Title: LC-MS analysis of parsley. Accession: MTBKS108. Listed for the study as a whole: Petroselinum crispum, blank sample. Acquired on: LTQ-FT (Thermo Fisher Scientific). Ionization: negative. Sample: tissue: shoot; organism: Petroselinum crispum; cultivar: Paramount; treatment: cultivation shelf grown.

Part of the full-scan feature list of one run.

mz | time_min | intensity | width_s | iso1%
439.0760 | 14.94 | 3.3e4 | 57 | 15
367.0516 | 14.98 | 3.1e4 | 56 | -
407.0045 | 14.98 | 3.0e4 | 16 | -
254.0962 | 15.02 | 3.1e4 | 11 | 27
627.9847 | 15.13 | 3.7e4 | 31 | -
407.0045 | 15.17 | 2.7e4 | 19 | 17
628.9927 | 15.20 | 7.2e4 | 35 | 19
435.9579 | 15.20 | 2.5e4 | 42 | -
614.0325 | 15.28 | 2.8e4 | 35 | -
362.9968 | 15.60 | 4.7e4 | 36 | 13
254.0965 | 15.83 | 3.2e4 | 16 | -
267.0357 | 15.94 | 2.2e4 | 22 | 11
304.9915 | 16.16 | 5.6e4 | 43 | 9
309.0461 | 16.16 | 4.8e4 | 52 | -
503.1615 | 16.20 | 2.9e4 | 82 | 20
454.9762 | 16.43 | 2.8e4 | 53 | 13
476.9687 | 16.43 | 2.2e4 | 80 | -
304.9914 | 16.51 | 5.8e4 | 40 | -
309.0460 | 16.55 | 5.0e4 | 66 | -
253.0928 | 16.78 | 1.1e5 | 16 | -
685.1824 | 17.25 | 2.1e4 | 180 | 28
253.0928 | 17.65 | 1.1e5 | 12 | -
517.1406 | 17.85 | 4.9e4 | 85 | 20
309.0460 | 17.85 | 3.7e4 | 62 | -
253.0928 | 17.93 | 1.2e5 | 22 | 9
351.0566 | 17.98 | 2.9e4 | 52 | 13
661.1823 | 18.45 | 5.5e4 | 97 | -
253.0927 | 18.50 | 1.2e5 | 30 | 10
387.1140 | 18.92 | 7.1e4 | 194 | 14
253.0928 | 19.34 | 1.0e5 | 25 | -
253.0928 | 19.63 | 9.5e4 | 10 | 1
385.1348 | 19.98 | 4.0e4 | 55 | 14
644.1608 | 20.09 | 9.2e4 | 8 | -
605.1934 | 20.09 | 7.5e4 | 6 | 19
969.1860 | 20.09 | 5.4e4 | 6 | -
926.2562 | 20.09 | 4.9e4 | 6 | -
662.1016 | 20.09 | 4.6e4 | 11 | -
346.0558 | 20.09 | 3.5e4 | 8 | -
313.1140 | 20.09 | 2.5e4 | 12 | -
475.1669 | 20.09 | 2.3e4 | 8 | -
